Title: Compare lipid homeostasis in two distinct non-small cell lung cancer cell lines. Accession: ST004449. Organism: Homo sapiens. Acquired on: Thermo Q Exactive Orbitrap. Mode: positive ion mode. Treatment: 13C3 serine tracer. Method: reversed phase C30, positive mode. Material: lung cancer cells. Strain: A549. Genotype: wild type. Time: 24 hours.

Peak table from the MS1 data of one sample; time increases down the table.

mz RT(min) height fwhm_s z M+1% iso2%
420.3470 19.53 2.1e5 11 - - -
881.6591 19.55 1.9e5 21 - - -
635.6462 19.58 3.1e5 9 - - -
1365.2560 19.58 2.5e5 11 - - -
928.6880 19.58 1.7e5 4 - - -
906.7047 19.59 1.9e5 7 - - -
907.7042 19.60 8.8e5 11 1 65 -
655.6132 19.60 5.9e5 9 1 59 -
548.9280 19.62 2.0e5 10 - - -
929.6864 19.63 2.0e5 9 1 81 59
577.4473 19.65 2.2e5 29 - - -
554.5508 19.66 4.4e5 8 1 49 -
814.6789 19.66 3.2e5 12 - - -
911.7096 19.66 2.9e5 10 - - -
999.9251 19.66 2.8e5 10 - - -
971.8936 19.66 2.3e5 14 - - -
961.8319 19.66 1.8e5 8 1 81 -
802.6321 19.68 3.1e5 8 - - -
1282.1256 19.68 2.8e5 10 1 82 -
508.5088 19.68 2.1e5 4 - - -
580.5574 19.69 4.3e5 7 1 57 -
1517.4221 19.72 8.1e5 4 1 85 95
749.7475 19.72 6.8e5 8 1 48 -
574.3161 19.72 6.5e5 44 1 40 -
1516.4208 19.72 4.0e5 4 - - -
1545.4480 19.72 2.3e5 4 1 136 89
606.4680 19.72 2.2e5 23 - - -
551.2405 19.72 2.0e5 25 - - -
607.4702 19.72 2.0e5 6 - - -
918.6118 19.73 2.0e5 11 1 76 99
785.6532 19.75 7.9e5 12 1 66 90
586.5409 19.75 7.2e5 6 - - -
339.2892 19.75 2.9e5 6 - - -
577.5180 19.75 2.6e5 7 - - -
591.4959 19.76 7.9e5 6 1 37 -
614.5722 19.76 7.1e5 6 1 48 -
313.2734 19.76 6.7e5 5 - - -
551.5032 19.76 3.6e5 6 - - -
646.6306 19.78 3.4e5 33 - - -
638.5725 19.78 3.1e5 7 - - -
643.5278 19.78 1.9e5 8 - - -
662.5727 19.78 1.8e5 5 - - -
996.9110 19.79 1.7e5 16 - - -
706.5736 19.81 4.7e5 6 1 60 -
822.6434 19.81 4.2e5 6 1 57 -
987.8871 19.81 3.6e5 16 - - -
734.6957 19.81 3.3e5 14 - - -
792.7386 19.81 2.2e5 42 - - -
1026.9164 19.81 2.2e5 14 - - -
797.6872 19.81 2.1e5 15 - - -
963.8523 19.81 2.0e5 10 - - -
786.7090 19.81 1.9e5 14 - - -
797.7212 19.81 1.8e5 6 - - -
256.2463 19.81 1.8e5 30 - - -
800.6608 19.82 4.9e5 6 1 75 75
782.6507 19.82 4.4e5 6 1 55 103
859.6838 19.82 3.3e5 14 - - -
684.5424 19.82 1.7e5 10 - - -
732.5922 19.83 4.7e5 5 - - -
824.6492 19.83 4.6e5 5 1 33 -
789.7209 19.83 4.2e5 6 - - -
1279.3368 19.83 2.9e5 6 1 102 91
764.6782 19.83 2.8e5 26 - - -
937.8334 19.83 2.8e5 10 - - -
442.3374 19.83 2.8e5 22 - - -
851.6206 19.83 2.3e5 40 - - -
799.7390 19.83 2.2e5 19 - - -
781.6923 19.83 2.2e5 35 - - -
673.5885 19.83 2.1e5 24 - - -
721.5882 19.83 2.0e5 9 - - -
674.5049 19.83 1.9e5 29 - - -
490.3848 19.83 1.9e5 3 2 68 -
533.5405 19.83 1.8e5 28 - - -
616.4632 19.83 1.8e5 3 - - -
425.2147 19.83 1.8e5 54 - - -
370.3509 19.83 1.8e5 16 - - -
558.4211 19.83 1.7e5 18 - - -
910.6655 19.86 2.6e5 12 - - -
711.6391 19.86 2.6e5 26 - - -
656.5817 19.86 2.1e5 9 - - -
1240.5526 19.86 1.7e5 3 - - -
846.2924 19.88 4.4e5 4 1 71 -
812.6885 19.89 5.9e5 4 - - -
810.6795 19.89 3.6e5 8 - - -
646.6333 19.89 2.9e5 7 - - -
548.5038 19.89 2.7e5 8 - - -
911.7213 19.89 2.4e5 7 - - -
484.2698 19.89 2.2e5 16 - - -
467.2623 19.89 2.0e5 51 - - -
834.6699 19.90 4.4e5 5 - - -
843.6911 19.90 3.7e5 6 - - -
680.7035 19.90 2.3e5 11 - - -
706.7178 19.90 2.1e5 14 - - -
483.2714 19.90 1.7e5 5 - - -
781.7269 19.92 3.1e5 8 - - -
775.6403 19.92 1.8e5 13 - - -
792.6477 19.93 7.4e5 8 1 61 44
764.6164 19.93 6.7e5 8 1 45 42
403.3682 19.93 5.0e5 8 - - -
579.5828 19.93 4.9e5 7 - - -
824.5938 19.93 4.0e5 6 - - -
764.5364 19.93 3.8e5 12 1 78 74
818.6616 19.93 2.8e5 15 - - -
769.5723 19.93 2.8e5 8 - - -
707.7170 19.93 2.6e5 4 - - -
765.6981 19.93 2.5e5 7 - - -
519.4051 19.93 2.2e5 25 - - -
723.7082 19.93 1.7e5 35 - - -
708.7341 19.95 8.2e5 8 1 53 -
748.6213 19.95 7.2e5 13 1 43 -
756.6985 19.95 6.3e5 11 1 58 -
779.7147 19.95 5.7e5 8 1 48 -
835.6663 19.95 5.7e5 8 1 53 64
480.3082 19.95 5.4e5 7 - - -
722.7490 19.95 5.0e5 10 1 56 -
582.5728 19.95 4.0e5 3 - - -
953.8642 19.95 3.5e5 8 1 68 -
798.7818 19.95 3.5e5 6 - - -
513.5369 19.95 1.8e5 4 - - -
1592.4383 19.96 6.5e5 6 1 86 67
580.5661 19.96 6.4e5 5 - - -
1620.4653 19.96 4.2e5 4 1 60 -
774.6370 19.96 4.0e5 20 - - -
785.7353 19.96 3.3e5 11 - - -
1590.4384 19.96 3.2e5 4 1 121 -
548.4265 19.96 2.5e5 26 - - -
848.6591 19.96 2.5e5 4 - - -
757.7302 19.96 1.9e5 5 - - -
725.6877 19.98 8.6e5 11 - - -
660.6028 19.98 2.6e5 12 - - -
726.6137 19.98 2.6e5 14 - - -
1619.4681 19.98 2.2e5 4 - - -
808.6580 19.99 5.0e5 8 - - -
753.4283 19.99 3.7e5 5 - - -
806.6484 19.99 3.4e5 6 - - -
628.6037 19.99 2.4e5 5 - - -
646.6345 19.99 2.2e5 10 - - -
680.4807 19.99 1.8e5 27 - - -
786.6735 20.00 6.5e5 4 - - -
746.3264 20.00 4.8e5 6 - - -
784.6662 20.00 4.5e5 7 1 62 -
774.6004 20.00 4.2e5 8 1 53 -
740.6006 20.00 3.6e5 18 - - -
696.6476 20.00 2.4e5 22 - - -
768.6641 20.00 2.3e5 6 - - -
766.6539 20.00 2.2e5 6 - - -
646.6107 20.00 2.1e5 8 - - -
589.5673 20.00 1.7e5 14 - - -
505.5095 20.02 1.8e5 6 - - -
783.7364 20.03 6.7e5 13 1 75 -
740.7011 20.05 7.3e5 19 1 39 -
432.2743 20.05 3.5e5 83 - - -
388.3782 20.05 3.1e5 49 - - -
842.6635 20.05 2.8e5 19 - - -
980.2788 20.06 7.5e5 5 1 91 80
828.7915 20.06 6.5e5 8 1 57 -
962.8352 20.07 3.1e5 9 - - -
763.7649 20.07 2.7e5 8 - - -
809.6536 20.10 3.1e5 15 - - -
365.3201 20.12 3.7e5 5 - - -
997.9059 20.12 2.1e5 9 - - -
790.6335 20.13 4.4e5 10 - - -
875.6791 20.15 8.1e5 5 - - -
762.7013 20.15 7.8e5 12 - - -
816.6478 20.15 7.7e5 12 1 48 -
961.8316 20.15 5.5e5 8 - - -
695.6435 20.15 4.9e5 15 - - -
724.6425 20.15 4.9e5 4 1 63 -
796.6657 20.15 4.6e5 5 - - -
800.7240 20.15 3.7e5 38 1 37 -
859.6845 20.15 3.6e5 7 - - -
798.6727 20.15 3.2e5 7 - - -
796.7118 20.15 2.6e5 23 - - -
1009.9680 20.15 2.4e5 12 - - -
781.6927 20.15 2.4e5 6 - - -
656.5818 20.15 2.2e5 3 - - -
777.7187 20.15 2.2e5 4 - - -
1057.9672 20.15 2.2e5 34 - - -
722.5271 20.15 2.2e5 7 - - -
801.6762 20.15 2.1e5 6 - - -
695.6928 20.15 2.0e5 14 - - -
851.6208 20.15 1.9e5 17 - - -
628.5506 20.15 1.9e5 4 - - -
996.9093 20.16 2.4e5 12 - - -
865.6599 20.16 2.1e5 9 - - -
1000.9295 20.18 7.0e5 9 1 23 -
1025.9373 20.18 6.7e5 9 - - -
672.6130 20.18 6.1e5 4 1 29 22
1162.9123 20.18 4.5e5 8 - - -
311.2578 20.18 4.4e5 4 - - -
720.6130 20.18 3.5e5 3 - - -
609.5458 20.18 3.5e5 5 - - -
1664.4580 20.18 3.3e5 3 1 126 -
799.6710 20.18 2.9e5 8 - - -
1693.4902 20.18 2.6e5 7 - - -
616.4627 20.18 2.0e5 39 - - -
726.6460 20.19 4.6e5 9 - - -
949.8691 20.19 4.1e5 12 1 68 -
675.5537 20.19 2.8e5 8 1 70 -
696.6139 20.19 2.1e5 7 - - -
1006.9798 20.19 2.0e5 6 - - -
520.5090 20.23 8.9e5 6 1 53 -
1161.9094 20.23 5.7e5 8 - - -
742.6462 20.23 5.3e5 6 - - -
1024.9393 20.23 4.9e5 9 - - -
743.6490 20.23 4.7e5 5 - - -
922.3110 20.23 3.8e5 3 - - -
994.9762 20.23 3.8e5 10 - - -
522.5162 20.23 3.5e5 6 - - -
1082.9846 20.23 2.6e5 8 - - -
766.6345 20.23 2.2e5 5 - - -
1163.9151 20.23 2.2e5 6 - - -
740.6332 20.23 2.0e5 5 - - -
1078.9680 20.23 2.0e5 6 - - -
734.6056 20.25 8.3e5 5 1 43 39
762.6368 20.25 7.2e5 4 1 32 56
1264.1156 20.25 6.1e5 5 1 65 -
816.7015 20.25 5.4e5 7 - - -
817.7056 20.25 4.9e5 5 - - -
663.6757 20.25 4.6e5 5 1 48 -
920.3113 20.25 3.9e5 4 - - -
1309.1742 20.25 3.2e5 12 - - -
1364.1950 20.26 4.3e5 3 1 67 -
484.2706 20.26 2.1e5 9 - - -
815.7790 20.30 1.8e5 10 - - -
880.6577 20.32 6.8e5 9 - - -
625.5886 20.32 5.8e5 6 - - -
652.6715 20.32 4.4e5 3 - - -
987.8879 20.32 2.9e5 21 - - -
519.4055 20.32 2.1e5 9 - - -
447.3468 20.32 2.0e5 5 - - -
621.6291 20.33 8.8e5 6 - - -
762.7014 20.33 8.1e5 4 - - -
718.6718 20.33 7.7e5 6 - - -
811.7046 20.33 6.7e5 8 1 60 -
795.7084 20.33 6.1e5 10 - - -
791.6911 20.33 5.8e5 9 - - -
700.6388 20.33 5.6e5 5 - - -
739.5696 20.33 5.2e5 4 1 43 -
382.3163 20.33 4.9e5 6 - - -
791.7344 20.33 4.8e5 9 - - -
420.3381 20.33 4.8e5 5 1 36 -
1027.9109 20.33 4.8e5 8 - - -
798.6840 20.33 4.7e5 7 - - -
859.6846 20.33 4.7e5 8 - - -
800.6886 20.33 4.5e5 4 - - -
622.6062 20.33 3.2e5 3 - - -
480.3966 20.33 3.2e5 4 - - -
558.4209 20.33 2.9e5 14 - - -
772.6930 20.33 2.9e5 13 - - -
708.7332 20.33 2.8e5 10 - - -
651.6412 20.33 2.8e5 3 - - -
754.7401 20.33 2.8e5 6 - - -
777.7193 20.33 2.7e5 19 - - -
815.7356 20.33 2.6e5 12 - - -
1044.9541 20.33 2.5e5 28 - - -
370.3519 20.33 2.5e5 10 - - -
606.4691 20.33 2.4e5 9 - - -
548.4270 20.33 2.4e5 10 - - -
784.7311 20.33 2.2e5 6 - - -
712.7200 20.33 2.1e5 9 - - -
1009.9682 20.33 2.1e5 20 - - -
500.3792 20.33 2.0e5 47 - - -
751.6323 20.33 2.0e5 14 - - -
551.2406 20.33 2.0e5 22 - - -
770.7167 20.33 1.8e5 11 - - -
645.6297 20.35 5.5e5 5 1 51 -
797.7497 20.36 4.7e5 8 1 55 -
954.8676 20.36 4.0e5 9 - - -
842.8080 20.37 3.7e5 9 - - -
1738.4765 20.37 2.5e5 4 1 156 -
792.6954 20.37 2.0e5 9 - - -
665.4609 20.37 1.9e5 25 - - -
881.6604 20.40 2.2e5 28 - - -
487.4512 20.40 2.0e5 6 - - -
953.8647 20.42 5.8e5 8 - - -
522.5248 20.42 3.0e5 5 - - -
711.6399 20.42 2.5e5 41 - - -
792.7379 20.42 1.9e5 8 - - -
533.5407 20.42 1.9e5 34 - - -
1366.2071 20.43 5.0e5 5 1 102 -
643.6062 20.43 4.2e5 10 - - -
981.9000 20.43 3.8e5 8 1 73 -
1346.2403 20.43 2.0e5 7 - - -
762.5997 20.43 1.8e5 4 - - -
619.5274 20.47 8.8e5 8 1 47 -
640.5867 20.47 7.8e5 10 - - -
1283.1597 20.47 5.6e5 10 1 71 42
801.6849 20.47 5.5e5 11 - - -
341.3048 20.47 3.7e5 10 - - -
580.5381 20.47 3.5e5 5 - - -
645.5434 20.47 2.9e5 8 - - -
875.7565 20.47 2.8e5 7 - - -
1339.2212 20.47 2.2e5 4 - - -
826.6756 20.47 1.7e5 7 - - -
492.3317 20.47 1.7e5 27 - - -
873.7495 20.49 2.9e5 5 - - -
313.2734 20.49 2.7e5 9 - - -
256.2462 20.49 1.8e5 7 - - -
837.6752 20.50 2.5e5 6 - - -
1297.1741 20.52 6.2e5 8 1 78 -
1291.2202 20.52 5.4e5 6 1 89 32
803.6915 20.52 4.5e5 8 1 47 -
630.6182 20.53 9.0e5 6 - - -
816.6926 20.53 6.8e5 10 - - -
1814.4948 20.53 4.8e5 5 - - -
672.6154 20.53 4.7e5 7 1 35 -
723.7525 20.53 4.2e5 6 - - -
802.6871 20.53 3.6e5 8 - - -
994.3305 20.53 3.4e5 4 - - -
996.3289 20.53 3.0e5 4 - - -
897.6554 20.53 2.9e5 28 - - -
1310.1698 20.53 2.9e5 9 - - -
680.5786 20.53 2.0e5 27 - - -
1364.1932 20.53 1.8e5 7 - - -
722.7498 20.58 6.9e5 8 - - -
1815.4942 20.58 3.8e5 4 1 76 -
770.7498 20.58 2.6e5 11 - - -
756.7334 20.59 9.0e5 7 1 52 -
754.7174 20.59 3.1e5 9 1 75 -
792.6470 20.59 2.8e5 5 - - -
582.5827 20.59 2.6e5 5 - - -
820.6790 20.59 2.5e5 5 - - -
518.4931 20.59 2.2e5 7 - - -
732.5470 20.59 1.8e5 7 - - -
1368.2236 20.60 4.1e5 7 1 111 -
1156.3458 20.62 2.3e5 6 - - -
1157.3460 20.63 3.0e5 5 - - -
1025.9362 20.65 7.1e5 8 - - -
606.6090 20.65 6.9e5 6 1 59 -
1161.9086 20.65 6.7e5 5 1 71 43
622.6126 20.65 6.5e5 7 - - -
949.8680 20.65 5.1e5 5 1 74 30
623.6157 20.65 5.0e5 3 - - -
604.6033 20.65 4.9e5 8 - - -
1024.9392 20.65 4.8e5 6 - - -
634.6392 20.65 3.4e5 8 - - -
810.6765 20.65 3.2e5 7 - - -
1370.2335 20.65 2.7e5 8 - - -
808.6665 20.65 2.6e5 5 - - -
367.3360 20.65 2.4e5 6 - - -
1082.9860 20.65 2.1e5 7 - - -
610.5769 20.66 5.4e5 9 1 47 -
605.6059 20.66 4.0e5 7 - - -
565.5190 20.66 3.9e5 7 - - -
1006.9803 20.66 2.3e5 8 - - -
1077.9645 20.68 3.2e5 5 1 72 -
993.8936 20.68 2.4e5 5 - - -
991.9480 20.68 2.0e5 6 - - -
726.6113 20.68 2.0e5 19 - - -
495.2745 20.68 1.8e5 12 - - -
679.5759 20.69 3.7e5 5 1 41 -
668.5844 20.69 2.3e5 8 - - -
962.7356 20.69 1.8e5 50 - - -
975.9437 20.70 8.9e5 6 1 84 -
758.3838 20.70 6.4e5 5 1 42 -
781.4600 20.70 3.9e5 4 - - -
774.3586 20.70 3.9e5 4 - - -
987.8884 20.70 2.8e5 81 - - -
437.3454 20.70 2.7e5 13 - - -
841.7160 20.70 2.6e5 11 - - -
1664.4582 20.70 2.5e5 17 - - -
1055.9890 20.70 2.2e5 5 - - -
815.7793 20.70 1.8e5 10 - - -
740.5760 20.70 1.8e5 6 - - -
401.3244 20.70 1.7e5 44 - - -
405.2269 20.70 1.7e5 8 - - -
727.5673 20.72 1.9e5 5 - - -
1887.5164 20.73 2.4e5 5 1 141 -
772.6253 20.75 1.9e5 9 - - -
630.6183 20.78 7.8e5 5 1 60 -
650.6362 20.78 6.1e5 6 - - -
632.6263 20.78 4.2e5 7 1 48 -
772.6900 20.78 3.7e5 14 - - -
705.6616 20.78 2.1e5 19 - - -
616.4625 20.78 1.9e5 17 - - -
441.2974 20.78 1.8e5 11 - - -
842.7147 20.78 1.8e5 9 - - -
1665.4654 20.78 1.7e5 6 - - -
1070.3485 20.80 3.0e5 3 - - -
844.6787 20.80 2.8e5 21 - - -
656.5821 20.80 2.3e5 7 - - -
647.6187 20.80 2.0e5 8 - - -
726.6618 20.82 8.0e5 6 1 46 -
663.5932 20.82 4.3e5 7 - - -
870.6948 20.82 2.0e5 12 - - -
578.5507 20.85 2.1e5 12 - - -
436.3420 20.86 8.9e5 64 - - -
734.6676 20.86 6.5e5 16 - - -
700.6396 20.86 5.8e5 20 - - -
1294.1635 20.86 5.8e5 9 1 71 -
839.6884 20.86 5.4e5 11 1 49 -
819.7125 20.86 4.8e5 12 - - -
756.7342 20.86 4.2e5 8 - - -
1340.2237 20.86 3.4e5 9 1 53 -
773.6920 20.86 3.2e5 9 - - -
773.7304 20.86 3.1e5 15 - - -
695.7223 20.86 2.6e5 8 - - -
789.7216 20.86 2.6e5 64 - - -
339.2892 20.86 2.5e5 6 - - -
